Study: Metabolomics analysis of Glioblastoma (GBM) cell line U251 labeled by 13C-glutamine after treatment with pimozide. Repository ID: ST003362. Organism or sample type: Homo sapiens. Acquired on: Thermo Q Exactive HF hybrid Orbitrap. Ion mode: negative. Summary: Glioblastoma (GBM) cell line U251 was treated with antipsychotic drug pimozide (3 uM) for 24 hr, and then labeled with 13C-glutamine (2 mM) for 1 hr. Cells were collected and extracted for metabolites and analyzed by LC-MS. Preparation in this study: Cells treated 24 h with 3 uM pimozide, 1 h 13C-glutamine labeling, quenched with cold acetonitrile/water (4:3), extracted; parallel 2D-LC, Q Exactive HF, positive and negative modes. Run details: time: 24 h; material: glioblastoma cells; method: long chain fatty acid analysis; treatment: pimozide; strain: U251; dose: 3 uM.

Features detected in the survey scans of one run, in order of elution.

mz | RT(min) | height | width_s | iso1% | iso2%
347.260 | 13.65 | 5.6e4 | 3 | - | -
289.218 | 13.65 | 1.0e5 | 3 | - | -
637.431 | 13.66 | 8.9e4 | 3 | - | -
311.259 | 13.66 | 5.7e4 | 3 | - | -
323.259 | 13.66 | 3.3e5 | 3 | 24 | 9
636.426 | 13.66 | 2.2e5 | 3 | - | -
622.411 | 13.66 | 3.8e5 | 3 | 38 | 10
370.297 | 13.67 | 8.4e4 | 3 | - | -
245.103 | 13.67 | 7.9e4 | 8 | - | -
453.326 | 13.67 | 8.3e4 | 3 | - | -
655.553 | 13.67 | 7.7e4 | 3 | 52 | -
255.088 | 13.68 | 6.5e4 | 10 | - | -
390.331 | 13.68 | 5.8e4 | 3 | - | -
737.502 | 13.68 | 1.5e5 | 2 | 50 | -
485.330 | 13.68 | 5.6e4 | 2 | - | -
259.238 | 13.68 | 2.1e5 | 3 | 16 | -
526.280 | 13.68 | 7.8e4 | 2 | - | -
519.251 | 13.68 | 6.7e4 | 3 | - | -
437.026 | 13.68 | 6.1e4 | 74 | - | -
299.223 | 13.68 | 3.6e5 | 3 | 21 | -
452.323 | 13.68 | 3.0e5 | 4 | - | -
479.361 | 13.68 | 1.9e5 | 3 | - | -
353.142 | 13.68 | 1.2e5 | 4 | 31 | -
507.442 | 13.68 | 9.3e4 | 2 | 43 | -
489.253 | 13.68 | 9.2e4 | 2 | 22 | -
261.244 | 13.68 | 8.3e4 | 3 | - | -
647.566 | 13.68 | 7.1e4 | 2 | - | -
389.188 | 13.68 | 6.3e4 | 5 | - | -
429.179 | 13.68 | 6.1e4 | 3 | - | -
271.002 | 13.68 | 6.1e4 | 124 | - | -
211.098 | 13.68 | 5.7e4 | 12 | - | -
389.327 | 13.69 | 2.7e5 | 3 | - | -
413.328 | 13.69 | 1.7e5 | 3 | 24 | -
196.026 | 13.69 | 1.5e5 | 10 | - | -
403.205 | 13.69 | 1.2e5 | 4 | - | -
477.344 | 13.69 | 6.1e4 | 3 | - | -
358.949 | 13.69 | 8.8e4 | 18 | - | -
417.222 | 13.69 | 6.7e4 | 2 | - | -
415.164 | 13.69 | 6.0e4 | 4 | - | -
487.021 | 13.69 | 5.7e4 | 64 | - | -
